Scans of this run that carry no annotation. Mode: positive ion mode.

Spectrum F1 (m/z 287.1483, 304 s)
peak_mz | I
83.050 | 108
83.086 | 101
111.044 | 124
113.060 | 54
114.092 | 327
127.076 | 98
129.055 | 43
155.070 | 1000
156.074 | 96
158.118 | 737
173.081 | 112
181.062 | 136
199.097 | 43
217.107 | 217
223.091 | 167
243.122 | 320
244.126 | 62
287.147 | 77

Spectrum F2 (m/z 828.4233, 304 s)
peak_mz | I
83.050 | 50
101.060 | 536
111.044 | 157
129.055 | 52
155.070 | 1000
156.074 | 92
163.096 | 41
173.081 | 234
187.096 | 53
217.107 | 400
218.110 | 45
259.107 | 66
261.133 | 87
317.159 | 107
389.180 | 54
433.206 | 275
434.210 | 75
649.306 | 86

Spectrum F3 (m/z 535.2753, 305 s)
peak_mz | I
85.065 | 75
99.044 | 105
103.076 | 80
111.044 | 212
114.092 | 92
123.081 | 106
129.055 | 74
129.091 | 1000
130.094 | 85
155.070 | 727
156.074 | 71
158.117 | 143
173.081 | 474
187.096 | 68
217.107 | 547
218.110 | 62
345.190 | 81
433.206 | 120

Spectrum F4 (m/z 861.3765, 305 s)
peak_mz | I
107.071 | 68
111.044 | 232
149.071 | 356
155.070 | 1000
156.074 | 84
173.081 | 255
175.087 | 90
193.097 | 294
217.107 | 325
219.076 | 434
231.113 | 68
241.097 | 90
259.108 | 302
281.113 | 68
303.134 | 85
347.160 | 68
365.170 | 278
433.207 | 117

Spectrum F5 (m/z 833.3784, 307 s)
peak_mz | I
83.050 | 94
101.060 | 65
111.044 | 424
114.092 | 42
127.075 | 41
129.055 | 163
147.065 | 41
155.070 | 1000
156.074 | 79
173.081 | 405
174.084 | 36
199.097 | 40
217.107 | 326
219.077 | 39
229.107 | 107
389.180 | 69
433.207 | 104
833.379 | 430

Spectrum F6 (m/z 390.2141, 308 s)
peak_mz | I
83.050 | 55
111.044 | 71
113.060 | 564
114.063 | 45
115.076 | 33
127.076 | 54
149.023 | 905
150.027 | 34
155.070 | 1000
156.074 | 116
167.034 | 90
173.081 | 58
217.107 | 55
285.133 | 36
329.159 | 415
330.162 | 94

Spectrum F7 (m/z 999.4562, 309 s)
peak_mz | I
83.050 | 104
111.044 | 435
129.055 | 137
149.071 | 149
155.070 | 1000
173.081 | 429
185.081 | 96
193.097 | 156
217.107 | 359
229.111 | 80
259.107 | 256
273.101 | 82
365.170 | 112
401.180 | 221
433.207 | 111
450.165 | 434
450.667 | 207
451.168 | 77

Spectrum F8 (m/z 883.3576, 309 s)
peak_mz | I
83.050 | 33
111.044 | 106
127.075 | 24
129.055 | 31
155.070 | 583
156.074 | 38
173.081 | 211
199.096 | 21
217.107 | 226
218.110 | 22
219.076 | 53
261.133 | 37
389.180 | 52
433.206 | 123
434.211 | 26
649.307 | 37
735.297 | 20
883.357 | 1000

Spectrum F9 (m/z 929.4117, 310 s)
peak_mz | I
83.050 | 63
107.071 | 41
111.044 | 191
127.075 | 42
129.055 | 47
155.070 | 1000
156.074 | 84
173.081 | 290
217.107 | 359
219.076 | 432
220.079 | 50
261.133 | 66
263.102 | 42
281.113 | 59
389.180 | 54
433.206 | 141
435.174 | 41
649.306 | 50

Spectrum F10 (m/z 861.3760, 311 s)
peak_mz | I
107.071 | 78
111.044 | 240
149.071 | 381
155.070 | 1000
156.074 | 84
173.081 | 280
175.087 | 100
193.097 | 318
213.102 | 78
217.107 | 379
219.076 | 450
231.113 | 84
241.097 | 87
259.108 | 375
261.133 | 86
303.134 | 79
365.170 | 293
433.207 | 161

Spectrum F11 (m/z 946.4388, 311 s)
peak_mz | I
83.050 | 56
107.071 | 45
111.044 | 187
155.070 | 1000
156.074 | 84
173.081 | 289
217.107 | 388
218.110 | 45
219.076 | 450
220.080 | 54
261.133 | 89
263.102 | 45
281.113 | 69
325.139 | 41
389.180 | 60
433.207 | 170
435.174 | 43
649.306 | 63

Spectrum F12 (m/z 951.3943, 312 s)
peak_mz | I
111.044 | 14
114.093 | 21
149.073 | 9
155.070 | 52
156.076 | 13
158.117 | 27
173.081 | 16
217.110 | 11
219.077 | 20
777.363 | 8
907.396 | 15
908.418 | 12
951.394 | 1000

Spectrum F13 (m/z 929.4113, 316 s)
peak_mz | I
83.050 | 61
101.060 | 41
111.044 | 198
129.055 | 51
155.070 | 1000
156.074 | 95
173.081 | 283
199.096 | 41
217.107 | 384
219.076 | 409
220.080 | 52
261.133 | 77
263.102 | 40
281.113 | 57
389.180 | 58
433.206 | 172
435.174 | 43
649.306 | 70

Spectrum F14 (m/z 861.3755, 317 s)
peak_mz | I
107.071 | 79
111.044 | 238
149.071 | 406
155.070 | 1000
156.074 | 87
173.081 | 314
175.050 | 84
175.087 | 94
193.097 | 309
213.102 | 100
217.107 | 438
219.076 | 431
231.112 | 78
259.107 | 410
261.133 | 95
323.114 | 124
365.170 | 274
433.206 | 206

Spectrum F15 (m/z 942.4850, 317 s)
peak_mz | I
83.050 | 56
87.045 | 131
111.044 | 219
115.076 | 61
129.055 | 89
143.070 | 61
155.070 | 1000
156.076 | 84
161.083 | 75
173.081 | 266
187.097 | 293
217.107 | 339
261.133 | 92
389.179 | 60
403.197 | 76
433.207 | 254
434.211 | 51
649.308 | 105

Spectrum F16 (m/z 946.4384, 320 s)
peak_mz | I
83.050 | 54
107.071 | 52
111.044 | 181
129.055 | 47
155.070 | 1000
156.074 | 83
173.081 | 296
217.107 | 397
219.076 | 492
220.079 | 60
261.133 | 97
281.113 | 85
325.139 | 57
389.180 | 56
433.206 | 202
434.210 | 51
435.174 | 54
649.306 | 81

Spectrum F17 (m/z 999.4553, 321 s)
peak_mz | I
83.050 | 96
101.060 | 63
111.044 | 368
129.055 | 145
149.071 | 124
155.070 | 1000
156.074 | 71
173.081 | 455
185.081 | 134
193.097 | 164
213.102 | 86
217.107 | 323
229.107 | 82
231.116 | 86
259.107 | 338
365.170 | 120
401.181 | 233
433.206 | 108

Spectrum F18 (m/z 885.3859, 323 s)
peak_mz | I
83.050 | 69
111.044 | 173
127.076 | 44
129.055 | 51
155.070 | 1000
156.074 | 81
173.081 | 341
217.107 | 349
219.076 | 447
220.080 | 57
261.133 | 95
263.103 | 45
281.113 | 56
325.139 | 68
389.180 | 111
433.207 | 112
435.174 | 50
605.279 | 50

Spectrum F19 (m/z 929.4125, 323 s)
peak_mz | I
83.050 | 67
107.071 | 41
111.044 | 215
127.075 | 49
155.070 | 1000
156.074 | 83
173.081 | 281
217.107 | 315
219.076 | 455
220.080 | 54
261.133 | 67
263.102 | 44
281.113 | 54
325.139 | 56
389.180 | 45
433.207 | 132
435.175 | 40
649.306 | 48

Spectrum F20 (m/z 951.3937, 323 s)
peak_mz | I
155.072 | 19
219.080 | 10
759.354 | 10
777.365 | 8
907.408 | 14
908.401 | 14
951.393 | 1000

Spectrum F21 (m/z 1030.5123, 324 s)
peak_mz | I
83.050 | 68
111.044 | 227
129.055 | 57
149.071 | 98
155.070 | 1000
156.076 | 93
173.081 | 235
175.050 | 77
193.097 | 136
213.102 | 81
217.107 | 207
231.117 | 156
241.101 | 79
259.108 | 451
260.111 | 65
303.134 | 130
433.206 | 64
1013.471 | 69

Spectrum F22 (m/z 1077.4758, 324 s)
peak_mz | I
83.050 | 68
111.044 | 214
149.071 | 294
155.070 | 1000
156.074 | 80
173.081 | 260
175.050 | 71
175.087 | 82
193.097 | 255
213.102 | 100
217.107 | 315
219.076 | 333
231.113 | 65
241.097 | 65
259.107 | 311
303.133 | 59
365.170 | 157
433.206 | 94

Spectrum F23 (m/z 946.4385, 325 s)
peak_mz | I
83.050 | 49
107.071 | 54
111.044 | 200
155.070 | 1000
156.074 | 84
173.081 | 297
217.107 | 383
218.110 | 46
219.076 | 496
220.080 | 58
261.133 | 94
263.102 | 41
281.113 | 86
325.139 | 67
389.180 | 61
433.207 | 189
435.175 | 57
649.306 | 68

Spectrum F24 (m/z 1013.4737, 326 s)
peak_mz | I
83.050 | 76
111.044 | 210
129.055 | 52
149.071 | 102
155.070 | 1000
156.074 | 78
173.081 | 212
175.050 | 62
193.097 | 161
213.102 | 72
217.107 | 185
231.113 | 143
241.097 | 80
251.080 | 67
259.108 | 389
260.111 | 57
303.134 | 123
361.117 | 73

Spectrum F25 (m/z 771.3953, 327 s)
peak_mz | I
111.044 | 233
114.093 | 65
129.056 | 64
129.091 | 501
149.071 | 183
155.070 | 1000
156.076 | 83
158.117 | 98
173.081 | 271
193.097 | 227
213.105 | 86
217.107 | 396
259.108 | 286
261.138 | 65
345.190 | 87
365.170 | 236
433.207 | 235
434.210 | 66

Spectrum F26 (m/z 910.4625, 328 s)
peak_mz | I
83.050 | 68
101.060 | 21
111.044 | 158
113.060 | 20
127.075 | 43
129.055 | 45
155.070 | 1000
156.074 | 100
173.081 | 228
174.084 | 24
199.096 | 27
217.107 | 225
218.110 | 25
261.133 | 40
389.180 | 48
433.207 | 59
865.405 | 100

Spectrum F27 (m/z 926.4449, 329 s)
peak_mz | I
83.050 | 62
111.044 | 147
127.075 | 44
129.055 | 43
155.070 | 1000
156.074 | 95
173.081 | 241
174.084 | 24
199.096 | 27
217.107 | 227
218.110 | 28
261.133 | 42
389.180 | 41
433.207 | 57
865.406 | 43
866.409 | 31
909.432 | 57
910.436 | 37

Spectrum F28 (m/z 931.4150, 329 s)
peak_mz | I
83.050 | 14
111.045 | 61
127.076 | 12
129.056 | 12
155.072 | 283
156.076 | 83
173.081 | 89
174.086 | 11
199.100 | 9
217.107 | 81
218.113 | 10
219.077 | 89
220.082 | 37
261.136 | 15
302.048 | 8
433.215 | 37
434.215 | 25
931.414 | 1000

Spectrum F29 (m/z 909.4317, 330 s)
peak_mz | I
83.050 | 65
101.060 | 20
111.044 | 154
127.075 | 46
129.055 | 36
137.060 | 21
155.070 | 1000
156.074 | 86
173.081 | 238
174.084 | 21
199.096 | 30
217.107 | 230
218.110 | 23
261.133 | 49
389.181 | 48
433.207 | 64
865.405 | 34
909.431 | 26

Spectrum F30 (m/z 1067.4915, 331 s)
peak_mz | I
83.050 | 104
101.060 | 57
111.044 | 352
127.076 | 44
129.055 | 141
155.070 | 1000
156.074 | 83
173.081 | 420
185.081 | 93
200.237 | 139
201.241 | 67
217.107 | 308
229.107 | 82
261.133 | 52
389.181 | 76
401.180 | 199
402.184 | 43
433.206 | 112

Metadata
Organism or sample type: Homo sapiens
MS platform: Q Exactive
Study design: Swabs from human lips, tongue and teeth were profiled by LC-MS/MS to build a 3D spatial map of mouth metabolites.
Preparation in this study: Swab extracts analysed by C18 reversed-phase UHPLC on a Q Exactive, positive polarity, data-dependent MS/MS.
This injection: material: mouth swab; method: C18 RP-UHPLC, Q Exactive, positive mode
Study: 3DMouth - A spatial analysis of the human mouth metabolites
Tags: Human, Swab, Mouth, Teeth
